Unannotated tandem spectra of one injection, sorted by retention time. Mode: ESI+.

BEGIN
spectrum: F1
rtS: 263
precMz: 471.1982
# m/z,I(rel)
147.042,0.28
167.091,0.31
177.046,0.39
207.118,0.32
287.086,0.39
309.146,1.00
310.151,0.47
329.157,0.30
390.702,0.39
463.130,0.32
END

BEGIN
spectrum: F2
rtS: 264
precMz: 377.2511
# m/z,I(rel)
134.100,0.30
191.005,0.31
217.149,0.34
218.150,0.27
242.218,0.36
264.116,0.30
320.822,0.26
341.243,0.59
359.240,1.00
375.220,0.27
END

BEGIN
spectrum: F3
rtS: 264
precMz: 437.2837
# m/z,I(rel)
140.962,0.26
251.158,0.27
275.186,0.36
322.160,0.27
346.202,0.26
391.076,0.26
417.231,0.30
434.773,0.29
435.261,0.84
437.289,1.00
END

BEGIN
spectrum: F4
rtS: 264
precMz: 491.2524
# m/z,I(rel)
125.097,0.17
194.101,0.16
209.154,0.17
217.121,0.16
261.108,1.00
262.115,0.26
264.136,0.15
391.215,0.16
471.217,0.15
489.239,0.40
END

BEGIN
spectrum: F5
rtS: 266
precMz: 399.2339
# m/z,I(rel)
135.042,0.34
135.114,0.33
211.142,0.29
244.197,0.27
245.146,0.28
253.088,0.29
340.262,0.28
349.153,0.33
397.215,0.38
399.233,1.00
END

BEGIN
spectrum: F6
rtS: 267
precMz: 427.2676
# m/z,I(rel)
121.067,0.40
147.103,0.36
168.048,0.34
201.839,0.37
247.120,0.33
264.100,0.39
313.164,0.39
349.146,0.33
425.227,0.56
427.263,1.00
END

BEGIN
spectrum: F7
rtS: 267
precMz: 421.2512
# m/z,I(rel)
163.118,0.36
198.065,0.42
211.130,0.39
233.077,0.52
245.053,0.43
265.149,0.46
289.963,0.36
401.249,0.42
419.231,1.00
421.257,0.83
END

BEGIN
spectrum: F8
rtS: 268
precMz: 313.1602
# m/z,I(rel)
125.095,0.15
130.052,0.15
149.060,0.36
200.165,0.16
249.133,0.14
255.121,0.17
257.189,0.15
271.058,0.17
311.279,0.19
313.161,1.00
END

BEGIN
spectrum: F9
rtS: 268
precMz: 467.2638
# m/z,I(rel)
97.102,0.38
117.071,0.38
177.022,0.38
219.105,0.41
252.129,0.38
283.157,0.36
368.236,0.40
413.145,0.39
465.266,0.37
467.263,1.00
END

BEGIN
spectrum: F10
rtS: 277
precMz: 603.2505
# m/z,I(rel)
211.064,0.48
261.110,0.97
337.186,0.47
365.133,1.00
413.125,0.46
416.278,0.50
510.577,0.52
559.281,0.61
601.246,0.62
601.479,0.84
END

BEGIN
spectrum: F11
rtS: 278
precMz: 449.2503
# m/z,I(rel)
243.759,0.36
320.077,0.30
338.396,0.32
383.135,0.30
402.666,0.34
428.711,0.36
433.242,0.39
447.234,0.30
447.272,0.44
449.245,1.00
END

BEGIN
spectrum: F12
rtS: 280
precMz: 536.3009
# m/z,I(rel)
175.111,0.37
395.176,0.43
419.225,0.39
457.128,0.41
502.188,0.47
517.254,0.53
533.266,0.46
533.284,0.43
533.316,1.00
534.511,0.44
END

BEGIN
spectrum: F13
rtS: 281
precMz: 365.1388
# m/z,I(rel)
117.069,0.14
151.140,0.15
171.088,0.15
172.009,0.13
196.112,0.13
291.205,0.14
313.101,0.14
342.664,0.17
363.177,0.27
365.140,1.00
END

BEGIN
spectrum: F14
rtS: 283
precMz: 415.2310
# m/z,I(rel)
159.028,0.05
171.101,0.08
203.124,0.04
227.126,0.12
260.073,0.05
271.139,0.04
395.243,0.08
397.214,0.08
413.185,0.04
415.232,1.00
END

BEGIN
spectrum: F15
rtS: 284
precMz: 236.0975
# m/z,I(rel)
105.034,0.87
121.085,0.58
163.076,0.60
189.123,0.51
199.127,0.45
209.010,0.53
213.994,0.53
230.265,0.63
234.089,0.52
236.094,1.00
END

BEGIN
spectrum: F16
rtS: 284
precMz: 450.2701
# m/z,I(rel)
125.091,0.78
127.077,0.56
209.088,0.63
227.133,0.78
236.122,0.63
245.142,0.59
261.104,1.00
317.930,0.56
318.075,0.70
435.296,0.74
END

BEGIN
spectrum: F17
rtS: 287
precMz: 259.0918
# m/z,I(rel)
111.081,1.00
119.087,0.91
157.019,0.84
163.075,0.91
181.062,1.00
197.829,0.80
221.149,0.84
239.055,0.86
244.262,1.00
257.137,0.84
END

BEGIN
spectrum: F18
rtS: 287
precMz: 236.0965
# m/z,I(rel)
106.952,0.35
141.887,0.44
160.848,0.35
163.073,0.35
177.090,0.45
191.181,0.34
206.814,0.40
219.146,0.35
234.089,0.69
236.099,1.00
END

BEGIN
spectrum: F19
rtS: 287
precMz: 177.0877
# m/z,I(rel)
120.066,0.30
122.024,0.35
135.056,0.32
138.122,0.33
147.062,0.34
156.070,0.33
163.914,0.31
170.069,0.41
173.051,0.32
177.089,1.00
END

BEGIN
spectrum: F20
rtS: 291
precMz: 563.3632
# m/z,I(rel)
181.084,0.43
197.150,0.45
236.912,0.59
263.115,0.45
278.095,0.56
323.086,0.46
337.101,1.00
437.454,0.52
511.075,0.48
534.267,0.58
END

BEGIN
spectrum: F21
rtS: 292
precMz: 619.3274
# m/z,I(rel)
173.080,0.26
272.232,0.24
285.163,0.24
318.164,0.30
335.134,0.27
538.794,0.29
551.251,0.26
617.276,0.33
617.353,0.46
619.328,1.00
END

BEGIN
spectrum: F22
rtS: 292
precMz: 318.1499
# m/z,I(rel)
119.013,0.41
191.110,0.44
274.984,0.35
275.156,0.29
277.220,0.30
278.218,0.34
296.047,0.37
297.089,0.37
299.193,0.29
318.149,1.00
END

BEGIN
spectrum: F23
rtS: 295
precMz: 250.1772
# m/z,I(rel)
149.128,0.29
165.125,0.22
211.857,0.27
211.982,0.23
232.066,0.29
235.218,0.32
241.087,0.17
247.139,0.23
248.107,0.20
250.181,1.00
END

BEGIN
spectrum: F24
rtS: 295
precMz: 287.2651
# m/z,I(rel)
108.067,0.60
123.133,0.57
145.063,0.60
175.029,0.55
226.214,0.94
227.225,0.66
254.042,0.59
268.136,0.63
271.193,0.58
285.278,1.00
END

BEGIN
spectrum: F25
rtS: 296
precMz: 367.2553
# m/z,I(rel)
137.125,0.09
141.895,0.11
191.102,0.11
226.229,0.12
256.070,0.10
288.207,0.11
326.009,0.11
344.225,0.10
365.136,0.46
367.257,1.00
END

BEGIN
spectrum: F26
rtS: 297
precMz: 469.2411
# m/z,I(rel)
209.007,0.51
211.055,0.44
239.135,0.37
261.111,0.37
450.784,0.47
465.726,0.39
466.252,0.73
467.136,0.48
467.216,0.60
469.236,1.00
END

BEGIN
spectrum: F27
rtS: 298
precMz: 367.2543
# m/z,I(rel)
139.825,0.19
145.096,0.19
183.095,0.19
211.093,0.25
228.096,0.23
263.137,0.18
330.157,0.19
365.136,1.00
365.182,0.19
367.254,0.73
END

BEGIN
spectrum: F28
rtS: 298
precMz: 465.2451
# m/z,I(rel)
92.996,0.29
151.108,0.30
201.130,0.24
249.114,0.28
392.119,0.29
418.689,0.32
429.650,0.25
445.222,0.27
447.316,0.45
465.249,1.00
END

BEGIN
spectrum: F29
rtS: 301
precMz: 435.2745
# m/z,I(rel)
119.087,0.16
267.159,0.18
277.151,0.18
279.149,0.16
297.154,0.18
391.103,0.18
413.173,0.15
433.220,0.16
433.255,0.23
435.270,1.00
END

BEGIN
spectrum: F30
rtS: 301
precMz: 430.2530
# m/z,I(rel)
123.082,0.79
225.103,0.80
263.157,0.73
269.144,0.76
309.680,0.74
341.100,0.71
346.895,0.76
366.287,0.74
400.277,0.80
427.245,1.00
END

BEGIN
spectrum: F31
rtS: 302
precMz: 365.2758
# m/z,I(rel)
175.150,0.29
198.999,0.25
215.111,0.32
264.042,0.28
290.309,0.28
309.221,0.26
319.188,0.30
347.255,0.29
363.220,0.88
365.277,1.00
END

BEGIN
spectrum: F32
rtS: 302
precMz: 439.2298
# m/z,I(rel)
163.111,0.22
188.109,0.21
209.074,0.19
213.122,0.20
264.123,0.18
352.135,0.25
358.193,0.20
437.232,0.32
437.274,0.34
439.234,1.00
END

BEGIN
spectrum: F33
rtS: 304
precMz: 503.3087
# m/z,I(rel)
187.138,0.89
250.199,0.77
305.167,0.79
314.228,0.87
328.940,1.00
337.116,0.90
447.236,0.77
467.268,0.85
481.150,0.79
495.209,0.77
END

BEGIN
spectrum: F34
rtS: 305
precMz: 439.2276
# m/z,I(rel)
125.064,0.32
132.998,0.26
142.942,0.29
217.103,0.28
289.146,0.32
290.881,0.24
369.360,0.33
434.768,0.24
437.246,0.30
439.230,1.00
END

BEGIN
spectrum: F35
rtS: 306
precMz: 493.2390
# m/z,I(rel)
95.087,0.19
119.087,0.14
185.113,0.14
219.058,0.13
219.135,0.13
249.142,0.15
346.136,0.14
394.255,0.16
477.333,0.13
493.243,1.00
END

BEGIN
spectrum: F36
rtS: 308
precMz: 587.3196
# m/z,I(rel)
219.132,0.95
231.121,0.84
250.133,0.84
283.083,0.86
321.225,0.93
367.271,1.00
387.220,0.86
542.181,0.93
545.305,0.93
572.344,0.91
END

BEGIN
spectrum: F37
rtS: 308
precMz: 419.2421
# m/z,I(rel)
115.058,0.53
125.115,0.55
225.106,0.67
227.189,0.55
362.132,0.54
399.227,0.74
399.279,0.64
401.297,0.78
417.225,0.60
417.262,1.00
END

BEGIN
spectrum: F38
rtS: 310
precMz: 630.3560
# m/z,I(rel)
182.100,0.11
211.107,0.12
280.263,0.12
316.286,0.13
534.699,0.11
537.256,0.11
627.311,0.30
627.882,0.15
628.339,0.13
630.353,1.00
END

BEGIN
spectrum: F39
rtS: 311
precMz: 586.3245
# m/z,I(rel)
316.280,0.17
338.265,0.15
362.988,0.13
366.142,0.13
467.220,0.21
467.793,0.14
583.320,0.15
583.831,0.15
584.331,0.14
586.324,1.00
END

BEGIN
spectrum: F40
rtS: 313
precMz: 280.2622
# m/z,I(rel)
101.094,0.37
118.003,0.29
171.117,0.34
233.152,0.45
260.249,0.41
262.250,0.29
262.279,0.35
278.160,0.44
278.188,0.34
280.264,1.00
END

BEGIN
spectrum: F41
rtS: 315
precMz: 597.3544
# m/z,I(rel)
171.141,0.24
293.218,0.27
319.048,0.26
412.210,0.26
553.280,0.31
579.976,0.29
582.312,0.25
591.953,0.27
595.343,0.54
597.360,1.00
END

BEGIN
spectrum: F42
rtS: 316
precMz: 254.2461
# m/z,I(rel)
83.089,0.23
123.082,0.23
139.118,0.22
181.148,0.30
184.120,0.24
210.214,0.23
210.910,0.24
222.070,0.22
237.223,0.35
254.247,1.00
END

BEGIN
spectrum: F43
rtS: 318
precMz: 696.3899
# m/z,I(rel)
489.288,0.14
605.297,0.12
630.353,0.13
674.913,0.12
685.409,0.30
692.839,0.13
693.393,0.21
693.908,0.21
694.414,0.26
696.388,1.00
END

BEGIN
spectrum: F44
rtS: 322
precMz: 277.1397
# m/z,I(rel)
89.008,0.08
109.093,0.07
145.104,0.08
183.918,0.06
241.189,0.07
245.109,0.08
250.747,0.08
257.160,0.07
275.155,0.07
277.141,1.00
END

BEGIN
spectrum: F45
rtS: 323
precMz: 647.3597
# m/z,I(rel)
123.083,0.15
199.119,0.18
211.044,0.19
228.063,0.15
347.189,0.15
417.245,0.18
512.697,0.18
561.345,0.15
591.475,0.16
647.364,1.00
END

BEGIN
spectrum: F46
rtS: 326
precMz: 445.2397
# m/z,I(rel)
171.138,0.05
276.862,0.04
325.286,0.03
351.190,0.04
367.416,0.03
433.152,0.03
434.244,0.07
442.766,0.03
443.356,0.04
445.242,1.00
END

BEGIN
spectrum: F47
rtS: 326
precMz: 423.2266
# m/z,I(rel)
171.135,0.13
174.069,0.12
307.132,0.10
408.666,0.11
408.755,0.10
412.235,0.10
412.750,0.11
421.226,0.10
421.254,0.10
423.229,1.00
END

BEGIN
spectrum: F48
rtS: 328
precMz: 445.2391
# m/z,I(rel)
95.087,0.15
149.089,0.15
171.139,0.27
285.160,0.15
295.188,0.16
311.198,0.16
336.696,0.15
434.246,0.14
442.357,0.14
445.242,1.00
END

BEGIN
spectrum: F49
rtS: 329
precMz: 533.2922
# m/z,I(rel)
120.086,0.21
238.059,0.17
277.176,0.18
281.121,0.18
345.200,0.19
407.083,0.17
496.774,0.17
531.310,0.58
531.358,0.20
533.296,1.00
END

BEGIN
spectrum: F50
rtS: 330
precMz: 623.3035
# m/z,I(rel)
238.132,0.42
245.143,0.41
314.235,0.34
338.191,0.52
365.120,0.43
620.705,0.36
621.393,0.66
621.408,0.49
621.427,0.51
623.310,1.00
END

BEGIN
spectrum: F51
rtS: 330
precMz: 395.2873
# m/z,I(rel)
160.122,0.24
237.261,0.24
315.160,0.28
352.224,0.26
375.074,0.26
393.210,0.37
393.232,0.41
393.275,0.29
393.306,0.24
395.287,1.00
END

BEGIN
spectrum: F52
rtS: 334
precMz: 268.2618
# m/z,I(rel)
169.110,0.32
193.127,0.24
203.065,0.27
225.862,0.22
229.215,0.22
238.252,0.34
249.054,0.20
250.253,0.21
259.710,0.31
268.258,1.00
END

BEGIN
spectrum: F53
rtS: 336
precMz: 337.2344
# m/z,I(rel)
106.022,0.77
107.088,0.88
139.071,0.78
239.164,0.82
254.257,0.73
263.179,0.80
273.132,0.78
289.214,0.80
297.175,0.75
337.234,1.00
END

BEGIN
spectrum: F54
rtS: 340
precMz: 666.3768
# m/z,I(rel)
199.168,0.13
273.113,0.09
536.307,0.10
600.339,0.10
622.373,0.14
655.903,0.09
663.388,0.10
663.895,0.17
664.406,0.09
666.380,1.00
END

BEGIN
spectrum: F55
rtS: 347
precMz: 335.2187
# m/z,I(rel)
134.061,0.18
181.014,0.17
205.123,0.17
235.132,0.22
262.108,0.22
267.159,0.18
287.159,0.16
302.139,0.17
333.203,0.31
335.218,1.00
END

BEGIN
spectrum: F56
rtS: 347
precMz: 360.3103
# m/z,I(rel)
122.075,0.14
132.099,0.26
133.104,0.13
163.085,0.13
225.112,0.14
227.132,0.13
249.151,0.14
253.117,0.14
358.267,0.15
360.308,1.00
END

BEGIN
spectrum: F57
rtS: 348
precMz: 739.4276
# m/z,I(rel)
335.203,0.61
365.175,0.51
710.398,0.57
718.901,0.50
725.962,0.57
736.058,1.00
736.798,0.51
737.030,0.54
737.397,0.51
737.781,0.52
END

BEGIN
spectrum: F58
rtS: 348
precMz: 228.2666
# m/z,I(rel)
90.066,0.08
109.064,0.08
113.045,0.07
123.128,0.12
149.128,0.06
163.948,0.12
175.155,0.06
211.171,0.06
212.260,0.09
228.268,1.00
END

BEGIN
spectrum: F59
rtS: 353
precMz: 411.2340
# m/z,I(rel)
149.133,0.09
163.108,0.10
198.039,0.08
215.178,0.13
335.163,0.11
337.236,0.10
366.173,0.16
368.240,0.10
409.212,0.15
411.235,1.00
END

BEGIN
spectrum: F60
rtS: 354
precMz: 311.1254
# m/z,I(rel)
141.987,0.11
142.940,0.28
149.058,0.09
160.952,0.09
188.117,0.12
198.110,0.10
277.217,0.10
300.758,0.09
309.153,0.09
311.126,1.00
END

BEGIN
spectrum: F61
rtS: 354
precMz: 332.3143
# m/z,I(rel)
122.086,0.26
137.090,0.27
143.147,0.27
149.060,0.93
241.189,0.26
295.236,0.32
296.231,0.25
310.164,0.26
314.295,0.39
332.314,1.00
END

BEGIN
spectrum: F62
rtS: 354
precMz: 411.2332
# m/z,I(rel)
131.080,0.19
177.126,0.27
281.141,0.19
388.283,0.18
389.232,0.20
391.112,0.24
395.255,0.19
409.196,1.00
409.254,0.32
411.238,0.40
END

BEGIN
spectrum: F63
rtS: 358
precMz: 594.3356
# m/z,I(rel)
241.833,0.18
325.290,0.18
337.106,1.00
338.100,0.37
482.199,0.19
558.345,0.18
574.049,0.24
591.327,0.19
592.348,0.41
592.565,0.19
END

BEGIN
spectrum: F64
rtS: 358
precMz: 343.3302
# m/z,I(rel)
163.073,0.20
255.228,0.30
256.232,0.12
282.277,0.41
283.284,0.14
284.286,0.09
326.304,0.20
341.233,0.13
341.271,0.14
343.331,1.00
END

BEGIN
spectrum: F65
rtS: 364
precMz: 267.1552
# m/z,I(rel)
165.094,0.11
192.030,0.08
194.124,0.09
224.122,0.09
236.205,0.09
249.299,0.08
262.179,0.09
265.172,0.15
265.247,0.09
267.157,1.00
END

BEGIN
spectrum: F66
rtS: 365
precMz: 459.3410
# m/z,I(rel)
171.101,0.18
234.120,0.19
261.207,0.18
282.278,1.00
283.280,0.63
326.310,0.27
362.913,0.23
407.210,0.19
457.295,0.21
459.341,0.34
END

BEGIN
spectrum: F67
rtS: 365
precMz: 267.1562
# m/z,I(rel)
78.013,0.06
99.086,0.06
158.810,0.05
203.130,0.04
227.078,0.05
238.163,0.05
251.179,0.05
251.210,0.05
260.108,0.04
267.157,1.00
END

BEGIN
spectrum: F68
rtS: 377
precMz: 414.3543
# m/z,I(rel)
175.152,0.17
203.119,0.21
287.203,0.16
295.262,0.40
296.271,0.19
301.991,0.23
360.713,0.19
386.453,0.16
392.190,0.18
414.354,1.00
END

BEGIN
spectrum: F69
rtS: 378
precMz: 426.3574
# m/z,I(rel)
99.044,0.11
119.089,0.09
131.082,0.09
173.101,0.09
279.135,0.08
296.129,0.11
307.265,0.20
308.293,0.25
357.140,0.08
426.357,1.00
END

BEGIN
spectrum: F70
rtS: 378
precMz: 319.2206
# m/z,I(rel)
129.068,0.18
173.075,0.21
221.163,0.23
269.307,0.19
276.203,0.21
278.215,0.25
301.211,0.37
317.164,0.18
317.199,0.19
319.223,1.00
END

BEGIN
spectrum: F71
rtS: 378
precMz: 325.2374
# m/z,I(rel)
103.071,0.41
117.056,0.37
123.082,0.40
139.104,0.34
142.944,0.39
283.184,0.47
285.287,0.66
307.180,0.37
323.229,0.42
325.236,1.00
END

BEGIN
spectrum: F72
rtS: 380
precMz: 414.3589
# m/z,I(rel)
121.102,0.16
185.095,0.16
291.184,0.17
295.257,0.20
343.335,0.16
348.714,0.21
353.200,0.15
355.156,0.18
399.274,0.21
414.356,1.00
END

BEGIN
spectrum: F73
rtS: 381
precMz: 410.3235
# m/z,I(rel)
109.881,0.19
132.102,0.13
139.045,0.15
175.124,0.17
295.264,0.15
297.189,0.17
309.302,0.13
351.112,0.15
371.159,0.18
410.326,1.00
END

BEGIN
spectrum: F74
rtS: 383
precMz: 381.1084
# m/z,I(rel)
95.079,0.70
295.267,0.42
313.119,0.46
313.186,0.54
313.238,0.48
323.326,0.59
360.695,0.99
363.208,0.67
365.154,0.47
379.233,1.00
END

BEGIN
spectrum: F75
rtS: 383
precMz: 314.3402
# m/z,I(rel)
105.069,0.23
149.059,0.33
150.068,0.20
200.047,0.20
247.145,0.21
247.205,0.20
264.097,0.22
312.277,0.24
312.327,0.24
314.343,1.00
END

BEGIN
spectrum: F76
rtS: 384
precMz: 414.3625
# m/z,I(rel)
210.117,0.19
211.991,0.21
281.243,0.35
293.195,0.20
295.262,0.73
296.265,0.22
297.272,0.23
356.207,0.29
395.327,0.21
414.357,1.00
END

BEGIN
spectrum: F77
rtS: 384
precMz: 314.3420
# m/z,I(rel)
105.035,0.26
108.088,0.26
135.057,0.28
149.058,0.29
161.063,0.23
162.090,0.27
204.890,0.32
305.158,0.27
312.214,0.25
314.347,1.00
END

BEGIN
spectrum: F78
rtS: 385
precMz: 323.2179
# m/z,I(rel)
135.047,0.13
171.044,0.12
203.130,0.11
207.170,0.10
237.138,0.10
267.267,0.10
278.205,0.14
285.287,0.18
321.246,0.30
323.221,1.00
END

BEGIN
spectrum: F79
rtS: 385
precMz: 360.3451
# m/z,I(rel)
90.104,0.47
105.034,0.51
139.143,0.40
163.077,0.41
180.113,0.43
221.211,0.46
333.173,0.49
351.698,0.48
358.362,0.39
360.350,1.00
END

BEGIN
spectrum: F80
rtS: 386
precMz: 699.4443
# m/z,I(rel)
156.945,0.43
246.141,0.40
264.272,0.40
387.259,0.45
501.287,0.39
644.331,0.40
696.426,0.40
697.386,0.55
697.419,0.46
699.449,1.00
END

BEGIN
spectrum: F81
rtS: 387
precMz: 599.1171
# m/z,I(rel)
149.023,0.22
368.366,0.20
441.212,0.20
446.798,0.27
562.835,0.20
572.666,0.27
578.158,0.21
597.015,0.25
597.350,0.20
599.114,1.00
END

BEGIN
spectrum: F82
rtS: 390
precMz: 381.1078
# m/z,I(rel)
121.107,0.26
183.036,0.33
229.194,0.24
249.186,0.22
294.225,0.22
297.230,0.22
341.169,0.26
363.272,0.30
379.242,0.46
381.108,1.00
END

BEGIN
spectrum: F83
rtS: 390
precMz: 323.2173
# m/z,I(rel)
125.128,0.64
142.060,0.80
163.087,1.00
165.160,0.86
204.189,0.82
215.181,1.00
229.900,0.64
285.294,0.86
290.681,0.77
321.227,0.64
END

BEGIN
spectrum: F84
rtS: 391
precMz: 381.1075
# m/z,I(rel)
111.041,0.13
163.067,0.13
231.126,0.15
258.774,0.16
310.058,0.15
319.223,0.14
379.151,0.23
379.283,0.29
379.325,0.13
381.104,1.00
END

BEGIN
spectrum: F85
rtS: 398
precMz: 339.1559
# m/z,I(rel)
121.101,0.07
125.938,0.08
142.940,0.14
144.935,0.08
275.308,0.09
296.292,0.08
324.323,0.13
337.102,0.22
337.143,0.08
339.156,1.00
END

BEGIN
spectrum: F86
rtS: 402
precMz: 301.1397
# m/z,I(rel)
161.129,0.21
178.168,0.17
205.200,0.21
245.081,0.20
257.150,0.21
262.186,0.21
265.243,0.43
298.336,0.17
299.352,0.23
301.136,1.00
END

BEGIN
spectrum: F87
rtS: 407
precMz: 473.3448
# m/z,I(rel)
194.993,0.30
231.063,0.30
245.976,0.38
264.246,0.31
295.294,0.32
323.261,0.30
361.178,0.27
439.340,0.34
469.172,0.28
473.342,1.00
END

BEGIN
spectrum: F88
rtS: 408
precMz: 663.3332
# m/z,I(rel)
151.031,0.07
184.075,0.09
265.104,0.08
331.184,0.10
452.141,0.07
543.389,0.11
544.390,0.09
628.850,0.08
661.342,0.07
663.335,1.00
END

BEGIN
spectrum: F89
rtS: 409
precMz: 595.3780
# m/z,I(rel)
141.063,0.10
142.056,0.09
288.909,0.15
495.382,0.09
496.242,0.11
509.271,0.10
517.370,0.83
518.367,0.16
569.327,0.10
595.382,1.00
END

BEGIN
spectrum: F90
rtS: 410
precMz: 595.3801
# m/z,I(rel)
288.166,0.08
347.170,0.10
481.884,0.07
509.267,0.13
512.282,0.07
517.375,0.17
552.476,0.08
579.416,0.07
593.338,0.11
595.377,1.00
END

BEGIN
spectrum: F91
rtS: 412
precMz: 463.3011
# m/z,I(rel)
108.083,0.05
210.116,0.05
315.125,0.05
387.675,0.05
424.263,0.06
445.256,0.06
457.319,0.11
461.288,0.06
461.386,0.07
463.302,1.00
END

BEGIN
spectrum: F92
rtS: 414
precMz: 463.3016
# m/z,I(rel)
166.092,0.08
232.124,0.12
316.225,0.09
351.205,0.08
424.267,0.07
431.238,0.07
431.777,0.08
439.262,0.09
461.289,0.08
463.302,1.00
END

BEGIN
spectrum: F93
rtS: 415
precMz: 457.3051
# m/z,I(rel)
177.109,0.22
232.128,0.23
254.144,0.26
362.214,0.22
373.213,0.25
424.277,0.27
454.275,0.30
454.289,0.37
455.332,0.34
457.305,1.00
END

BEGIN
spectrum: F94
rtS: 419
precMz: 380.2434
# m/z,I(rel)
91.055,0.14
102.065,0.15
190.121,0.14
217.177,0.13
335.189,0.15
341.207,0.17
359.223,0.30
371.213,0.14
378.241,0.15
380.245,1.00
END

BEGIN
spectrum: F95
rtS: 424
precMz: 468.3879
# m/z,I(rel)
133.086,0.16
177.112,0.19
257.252,0.14
283.176,0.13
308.014,0.09
385.182,0.08
451.364,1.00
452.363,0.21
453.378,0.09
468.395,0.27
END

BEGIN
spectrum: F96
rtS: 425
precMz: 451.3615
# m/z,I(rel)
133.083,0.40
135.121,0.26
177.111,0.22
257.250,0.26
268.188,0.22
298.167,0.26
319.308,0.26
383.789,0.22
385.206,0.27
451.355,1.00
END

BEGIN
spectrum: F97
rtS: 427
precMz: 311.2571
# m/z,I(rel)
97.065,0.10
116.966,0.12
121.102,0.10
151.093,0.10
163.153,0.10
176.853,0.11
212.126,0.10
309.131,0.17
309.204,0.15
311.254,1.00
END

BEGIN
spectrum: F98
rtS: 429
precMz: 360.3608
# m/z,I(rel)
98.869,0.07
149.133,0.06
170.155,0.06
218.149,0.06
231.178,0.08
268.302,0.11
281.231,0.07
320.875,0.07
342.738,0.06
360.362,1.00
END

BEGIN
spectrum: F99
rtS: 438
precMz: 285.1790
# m/z,I(rel)
91.059,0.50
113.092,0.43
205.195,0.45
239.206,0.48
247.158,0.42
260.124,0.41
265.182,0.35
265.244,0.25
283.144,0.31
285.175,1.00
END

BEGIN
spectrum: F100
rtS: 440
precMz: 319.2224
# m/z,I(rel)
200.160,0.20
219.878,0.11
220.889,0.07
221.789,0.07
277.171,0.13
281.182,0.14
281.235,0.14
294.714,0.11
317.216,0.16
319.223,1.00
END

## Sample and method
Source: Homo sapiens
Instrument: maXis
Study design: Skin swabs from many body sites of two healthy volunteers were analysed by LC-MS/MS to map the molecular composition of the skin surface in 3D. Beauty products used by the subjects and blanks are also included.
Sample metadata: extract: ethanol-water (1:1); material: skin swab; method: electrospray ionization (positive), C18 reverse phase, maXis Impact; clinical group: healthy
Dataset: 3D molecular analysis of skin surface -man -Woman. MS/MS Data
